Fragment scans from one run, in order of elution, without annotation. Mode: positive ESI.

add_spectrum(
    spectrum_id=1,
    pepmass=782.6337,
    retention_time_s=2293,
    mz_values=[73.064, 101.071, 117.091, 118.095, 145.124, 158.964, 177.113, 189.149, 190.153, 191.156, 226.951, 233.190, 242.926, 243.943, 255.232, 256.236, 270.974, 277.218, 298.974, 310.913, 362.930, 447.354],
    intensity_values=[29, 3, 18, 3, 3, 1, 1, 100, 8, 3, 14, 1, 7, 1, 8, 2, 1, 1, 1, 4, 2, 1]
)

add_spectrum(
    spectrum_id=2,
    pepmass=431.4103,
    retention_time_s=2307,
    mz_values=[71.086, 85.101, 89.061, 90.977, 91.981, 102.132, 158.964, 160.975, 162.050, 163.001, 213.010, 226.952, 227.029, 229.197, 242.922, 255.062, 270.970, 294.938, 311.294, 389.210, 391.303, 429.319],
    intensity_values=[2, 2, 2, 100, 2, 2, 47, 2, 2, 4, 3, 33, 2, 1, 1, 2, 2, 4, 6, 3, 2, 35]
)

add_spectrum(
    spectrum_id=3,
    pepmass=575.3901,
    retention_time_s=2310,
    mz_values=[90.976, 187.039, 233.053, 237.021, 239.016, 245.151, 268.980, 273.180, 371.164, 398.432, 404.201, 405.211, 406.210, 407.208, 440.301, 441.299, 507.402, 508.406, 509.407, 573.399, 573.516, 575.387],
    intensity_values=[23, 4, 4, 12, 3, 5, 7, 4, 6, 3, 4, 16, 4, 3, 4, 5, 100, 37, 5, 7, 4, 3]
)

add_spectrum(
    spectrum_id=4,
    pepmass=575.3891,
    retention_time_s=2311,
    mz_values=[89.059, 90.977, 237.023, 238.024, 245.148, 274.182, 355.228, 371.163, 390.219, 391.010, 405.211, 406.212, 411.056, 420.294, 438.278, 440.301, 506.353, 507.403, 508.406, 509.410, 573.456, 573.502],
    intensity_values=[3, 26, 3, 3, 2, 2, 3, 4, 2, 2, 9, 3, 4, 2, 2, 3, 2, 100, 34, 6, 2, 2]
)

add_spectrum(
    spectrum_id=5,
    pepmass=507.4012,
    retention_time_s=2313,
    mz_values=[71.085, 88.077, 89.060, 90.977, 101.071, 135.004, 264.176, 301.210, 322.251, 323.259, 324.325, 329.030, 343.191, 371.165, 376.298, 394.348, 395.350, 396.355, 433.075, 465.336, 488.430, 507.403],
    intensity_values=[5, 4, 5, 13, 16, 4, 5, 9, 11, 5, 7, 10, 7, 12, 6, 100, 34, 6, 5, 6, 5, 22]
)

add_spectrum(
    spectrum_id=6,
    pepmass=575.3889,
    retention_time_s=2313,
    mz_values=[90.977, 175.059, 236.013, 237.023, 240.154, 319.226, 352.265, 371.046, 371.160, 391.012, 405.210, 406.212, 438.283, 440.306, 441.297, 441.326, 507.403, 508.372, 508.406, 509.411, 573.396, 573.422],
    intensity_values=[23, 2, 2, 2, 2, 2, 2, 2, 2, 2, 10, 2, 3, 4, 3, 2, 100, 2, 33, 7, 2, 2]
)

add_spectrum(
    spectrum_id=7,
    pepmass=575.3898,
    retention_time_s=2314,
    mz_values=[71.085, 83.085, 90.977, 226.951, 233.113, 237.024, 268.975, 273.181, 335.220, 352.265, 370.275, 371.160, 382.225, 389.214, 393.029, 404.205, 405.211, 440.302, 443.311, 507.403, 508.406, 509.408],
    intensity_values=[2, 2, 26, 4, 2, 6, 3, 2, 2, 4, 4, 3, 2, 2, 3, 2, 9, 2, 2, 100, 35, 10]
)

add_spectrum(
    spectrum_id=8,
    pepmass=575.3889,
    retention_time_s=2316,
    mz_values=[90.977, 95.085, 117.090, 162.996, 226.952, 237.023, 273.180, 308.124, 352.265, 357.151, 370.274, 371.160, 371.276, 372.169, 393.022, 405.211, 411.060, 505.345, 507.402, 508.407, 509.412, 510.407],
    intensity_values=[26, 2, 2, 2, 5, 5, 4, 2, 2, 2, 5, 2, 3, 2, 2, 9, 2, 2, 100, 30, 10, 2]
)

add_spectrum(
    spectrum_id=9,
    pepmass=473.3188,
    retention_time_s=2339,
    mz_values=[90.977, 132.987, 135.004, 182.936, 184.933, 189.049, 198.997, 202.988, 210.056, 216.906, 236.984, 238.981, 238.998, 246.880, 248.877, 249.069, 270.978, 302.943, 304.940, 361.196, 431.333, 471.337],
    intensity_values=[54, 31, 93, 100, 50, 27, 22, 25, 23, 30, 46, 34, 24, 68, 48, 60, 35, 89, 65, 33, 29, 51]
)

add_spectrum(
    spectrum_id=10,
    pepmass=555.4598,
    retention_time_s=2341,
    mz_values=[101.069, 135.002, 149.020, 219.061, 240.152, 241.158, 250.190, 267.176, 268.180, 286.950, 313.180, 317.159, 318.160, 319.155, 337.238, 386.212, 387.218, 388.221, 485.350, 486.352, 487.345, 555.460],
    intensity_values=[3, 2, 1, 2, 2, 2, 1, 8, 2, 2, 2, 16, 5, 3, 2, 4, 18, 7, 5, 4, 1, 100]
)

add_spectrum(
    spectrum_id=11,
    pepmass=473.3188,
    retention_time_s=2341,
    mz_values=[90.977, 135.003, 168.976, 182.937, 184.934, 189.047, 198.994, 200.948, 202.945, 236.982, 238.980, 238.998, 246.880, 248.879, 249.068, 302.943, 304.940, 361.192, 431.334, 433.350, 434.349, 471.341],
    intensity_values=[33, 90, 17, 100, 78, 24, 32, 22, 22, 38, 22, 28, 83, 50, 53, 69, 77, 20, 34, 17, 17, 21]
)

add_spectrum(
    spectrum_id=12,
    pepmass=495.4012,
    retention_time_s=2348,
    mz_values=[90.976, 101.071, 158.964, 216.923, 220.936, 226.952, 236.932, 299.222, 313.235, 313.304, 327.196, 327.249, 357.149, 429.330, 430.337, 455.326, 457.350, 458.342, 495.402],
    intensity_values=[8, 1, 7, 1, 1, 7, 1, 1, 1, 1, 1, 1, 1, 5, 1, 1, 1, 1, 100]
)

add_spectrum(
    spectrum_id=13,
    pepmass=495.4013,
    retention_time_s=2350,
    mz_values=[90.977, 101.071, 158.964, 226.951, 238.998, 313.234, 327.251, 357.150, 429.332, 430.336, 458.341, 495.402],
    intensity_values=[6, 2, 3, 4, 1, 1, 1, 1, 4, 1, 1, 100]
)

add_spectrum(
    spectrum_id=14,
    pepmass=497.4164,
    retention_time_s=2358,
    mz_values=[90.977, 101.071, 158.965, 205.011, 211.022, 226.952, 239.000, 240.997, 248.875, 269.211, 329.218, 360.323, 429.331, 430.335, 454.317, 455.327, 457.344, 458.339, 494.566, 495.402, 495.568, 497.418],
    intensity_values=[14, 2, 7, 1, 1, 9, 1, 2, 1, 1, 2, 2, 2, 1, 1, 1, 1, 4, 1, 49, 1, 100]
)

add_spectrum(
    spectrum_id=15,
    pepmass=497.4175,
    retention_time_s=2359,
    mz_values=[90.977, 101.071, 115.085, 158.965, 207.007, 226.952, 238.998, 269.207, 283.225, 329.213, 360.325, 411.373, 429.331, 430.335, 455.332, 458.338, 459.345, 494.473, 494.566, 495.403, 495.571, 497.418],
    intensity_values=[14, 1, 1, 7, 1, 11, 1, 2, 1, 1, 1, 1, 2, 1, 1, 3, 2, 1, 2, 35, 1, 100]
)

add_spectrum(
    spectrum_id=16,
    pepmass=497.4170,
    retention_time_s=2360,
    mz_values=[90.977, 101.071, 158.964, 211.022, 214.908, 226.951, 238.998, 240.998, 269.208, 302.944, 329.209, 360.323, 387.255, 388.262, 429.331, 457.343, 458.339, 459.345, 494.569, 495.402, 495.569, 497.418],
    intensity_values=[10, 1, 4, 1, 1, 8, 1, 1, 2, 1, 1, 1, 1, 1, 1, 1, 2, 1, 1, 19, 1, 100]
)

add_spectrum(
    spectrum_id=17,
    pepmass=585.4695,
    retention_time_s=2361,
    mz_values=[90.978, 106.951, 106.971, 158.965, 161.021, 175.033, 198.994, 226.952, 242.926, 246.958, 250.178, 251.181, 312.040, 396.232, 410.309, 411.307, 432.284, 450.284, 517.305, 583.479, 583.505, 585.471],
    intensity_values=[1, 1, 1, 4, 1, 2, 1, 10, 7, 1, 5, 1, 1, 1, 1, 1, 1, 1, 1, 1, 1, 100]
)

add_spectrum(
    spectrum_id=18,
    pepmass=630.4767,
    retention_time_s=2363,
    mz_values=[90.976, 101.070, 158.965, 226.951, 227.954, 230.028, 268.301, 269.962, 270.972, 271.961, 272.969, 294.939, 319.225, 322.250, 339.076, 343.175, 357.148, 392.971, 429.331, 588.430, 628.495, 630.478],
    intensity_values=[9, 3, 8, 46, 3, 1, 3, 2, 1, 1, 1, 2, 2, 2, 2, 2, 2, 1, 3, 4, 1, 100]
)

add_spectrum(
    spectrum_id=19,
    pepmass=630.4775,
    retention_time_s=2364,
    mz_values=[90.976, 101.071, 158.964, 226.952, 242.926, 268.301, 269.963, 288.922, 294.940, 309.277, 317.159, 319.224, 322.256, 357.147, 362.926, 429.333, 499.390, 507.406, 559.382, 563.422, 588.435, 630.479],
    intensity_values=[2, 6, 2, 35, 2, 3, 1, 1, 3, 2, 2, 2, 1, 1, 2, 2, 2, 1, 1, 2, 3, 100]
)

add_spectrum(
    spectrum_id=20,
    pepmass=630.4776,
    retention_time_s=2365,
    mz_values=[90.976, 101.071, 158.964, 199.087, 226.951, 268.300, 269.304, 294.940, 319.227, 322.257, 325.070, 327.242, 339.081, 343.175, 362.927, 429.333, 453.355, 465.215, 499.387, 588.433, 589.438, 630.479],
    intensity_values=[2, 3, 2, 1, 28, 3, 1, 2, 1, 1, 1, 1, 2, 1, 2, 1, 1, 1, 2, 2, 1, 100]
)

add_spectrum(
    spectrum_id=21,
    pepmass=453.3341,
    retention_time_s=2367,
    mz_values=[71.085, 85.101, 90.977, 187.037, 188.040, 224.107, 238.124, 238.998, 254.248, 308.202, 309.206, 310.216, 326.211, 327.216, 328.225, 338.248, 340.265, 350.245, 364.265, 415.299, 424.357, 425.360],
    intensity_values=[12, 15, 15, 100, 11, 17, 11, 14, 12, 27, 14, 21, 80, 35, 13, 13, 12, 10, 11, 8, 19, 8]
)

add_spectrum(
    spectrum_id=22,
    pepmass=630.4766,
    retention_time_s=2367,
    mz_values=[71.084, 90.977, 101.071, 102.129, 158.966, 226.952, 247.042, 268.299, 270.979, 288.922, 294.940, 309.284, 317.158, 339.080, 357.149, 429.297, 429.330, 499.384, 587.430, 588.435, 589.451, 630.479],
    intensity_values=[2, 2, 5, 2, 2, 42, 2, 5, 2, 2, 1, 2, 2, 2, 2, 1, 2, 2, 1, 2, 1, 100]
)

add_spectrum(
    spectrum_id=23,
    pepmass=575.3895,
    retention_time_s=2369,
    mz_values=[90.977, 187.038, 237.022, 239.018, 240.154, 257.213, 279.192, 308.920, 310.910, 355.227, 371.162, 391.012, 404.202, 405.210, 406.209, 407.203, 438.286, 440.297, 507.402, 508.405, 509.409, 573.399],
    intensity_values=[16, 4, 19, 4, 3, 6, 5, 4, 4, 14, 6, 3, 6, 29, 6, 6, 4, 4, 100, 36, 4, 13]
)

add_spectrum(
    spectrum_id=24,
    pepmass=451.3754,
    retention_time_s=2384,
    mz_values=[71.085, 85.102, 187.036, 202.086, 226.123, 269.210, 280.172, 308.201, 309.207, 310.216, 326.213, 327.214, 364.265, 366.277, 382.272, 385.304, 409.348, 410.352, 411.343, 424.358, 425.363, 451.376],
    intensity_values=[5, 6, 7, 5, 5, 8, 5, 22, 9, 19, 74, 15, 6, 5, 9, 5, 100, 36, 8, 19, 6, 58]
)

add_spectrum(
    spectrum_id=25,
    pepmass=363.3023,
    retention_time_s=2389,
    mz_values=[88.022, 90.977, 91.053, 91.981, 101.071, 116.053, 151.056, 158.964, 161.018, 162.997, 179.085, 194.102, 207.115, 213.010, 226.952, 235.147, 340.997, 361.146, 361.370, 363.302],
    intensity_values=[1, 100, 1, 1, 1, 2, 1, 11, 1, 2, 1, 1, 2, 2, 9, 1, 3, 2, 1, 25]
)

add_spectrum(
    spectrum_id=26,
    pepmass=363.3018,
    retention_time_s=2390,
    mz_values=[69.069, 90.977, 91.054, 95.010, 97.100, 116.052, 120.987, 137.035, 151.051, 158.964, 162.997, 165.067, 191.121, 193.098, 205.136, 207.113, 226.952, 268.297, 269.303, 361.146, 361.366, 363.303],
    intensity_values=[1, 100, 2, 1, 1, 3, 2, 1, 2, 14, 2, 1, 1, 3, 1, 2, 11, 1, 1, 2, 2, 24]
)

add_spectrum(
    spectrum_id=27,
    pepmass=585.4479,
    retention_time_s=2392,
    mz_values=[88.075, 90.977, 106.951, 107.969, 158.963, 174.941, 176.067, 203.035, 226.952, 230.985, 242.926, 243.940, 324.957, 385.303, 528.380, 529.382, 541.462, 542.465, 543.472, 557.452, 558.459, 585.448],
    intensity_values=[3, 11, 4, 3, 8, 3, 3, 3, 23, 4, 12, 8, 3, 8, 3, 4, 52, 23, 4, 3, 5, 100]
)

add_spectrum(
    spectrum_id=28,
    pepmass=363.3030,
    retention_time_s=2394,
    mz_values=[90.977, 101.069, 118.050, 151.052, 158.965, 162.050, 163.000, 165.067, 179.084, 184.887, 193.099, 207.115, 221.130, 226.952, 235.146, 294.938, 341.002, 342.995, 360.367, 361.148, 361.365, 363.303],
    intensity_values=[100, 2, 1, 4, 13, 1, 1, 2, 3, 2, 4, 1, 2, 8, 1, 2, 2, 1, 1, 2, 1, 36]
)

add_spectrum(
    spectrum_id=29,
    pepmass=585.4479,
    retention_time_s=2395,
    mz_values=[90.976, 106.950, 107.969, 158.964, 190.031, 226.951, 228.952, 230.985, 242.925, 243.942, 284.269, 410.302, 412.319, 413.263, 413.320, 472.392, 528.377, 529.388, 541.460, 542.464, 543.467, 585.449],
    intensity_values=[9, 3, 2, 6, 2, 15, 2, 3, 9, 3, 2, 3, 3, 2, 2, 7, 3, 3, 60, 22, 6, 100]
)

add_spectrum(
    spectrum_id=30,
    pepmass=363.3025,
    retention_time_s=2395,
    mz_values=[90.977, 158.964, 162.998, 163.090, 165.067, 179.085, 193.100, 207.113, 221.130, 226.952, 249.162, 268.298, 269.303, 294.940, 323.201, 331.275, 341.000, 342.997, 360.362, 361.185, 361.363, 363.303],
    intensity_values=[100, 14, 3, 1, 3, 2, 2, 3, 2, 10, 2, 2, 2, 1, 1, 1, 2, 2, 2, 2, 2, 51]
)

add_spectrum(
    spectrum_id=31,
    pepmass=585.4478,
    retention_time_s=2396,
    mz_values=[90.976, 106.951, 135.006, 137.094, 158.965, 175.034, 226.952, 233.151, 242.927, 244.922, 294.938, 298.976, 472.386, 528.379, 541.460, 542.465, 543.467, 557.455, 558.460, 583.425, 583.450, 585.449],
    intensity_values=[5, 3, 2, 2, 3, 2, 16, 2, 6, 2, 3, 2, 7, 4, 65, 17, 5, 6, 2, 3, 3, 100]
)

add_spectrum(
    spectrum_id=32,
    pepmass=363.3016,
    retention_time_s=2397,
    mz_values=[64.977, 88.021, 90.977, 116.052, 137.038, 158.965, 162.999, 165.067, 191.122, 192.121, 193.098, 207.115, 210.115, 226.952, 231.971, 341.004, 342.996, 360.363, 361.146, 361.186, 361.210, 363.303],
    intensity_values=[2, 1, 100, 3, 1, 17, 2, 2, 2, 1, 6, 1, 1, 11, 1, 1, 2, 1, 2, 1, 2, 54]
)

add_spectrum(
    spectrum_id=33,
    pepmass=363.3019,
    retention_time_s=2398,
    mz_values=[83.085, 90.977, 91.055, 91.981, 116.052, 158.965, 161.019, 162.996, 179.084, 193.099, 205.135, 207.115, 213.012, 221.131, 226.952, 340.997, 361.153, 363.303],
    intensity_values=[1, 100, 1, 1, 2, 15, 1, 2, 2, 4, 1, 3, 2, 2, 14, 4, 3, 45]
)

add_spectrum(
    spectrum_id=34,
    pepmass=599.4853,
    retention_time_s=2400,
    mz_values=[89.060, 90.976, 120.987, 122.925, 158.962, 215.180, 226.952, 242.925, 256.967, 277.199, 284.125, 296.331, 329.242, 371.273, 424.320, 425.322, 464.296, 465.310, 466.313, 583.335, 597.474, 599.486],
    intensity_values=[1, 3, 1, 2, 3, 1, 7, 2, 2, 1, 1, 1, 3, 2, 13, 4, 6, 1, 1, 1, 2, 100]
)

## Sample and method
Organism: Pseudomonas aeruginosa
Mass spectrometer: maXis
Preparation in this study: Cultures grown in DMBgly, KsB, MM9 or R4 media; extracts analysed by LC-MS/MS on a maXis qTOF.
Medium: DMBgly
Strain: TUEPA
Study: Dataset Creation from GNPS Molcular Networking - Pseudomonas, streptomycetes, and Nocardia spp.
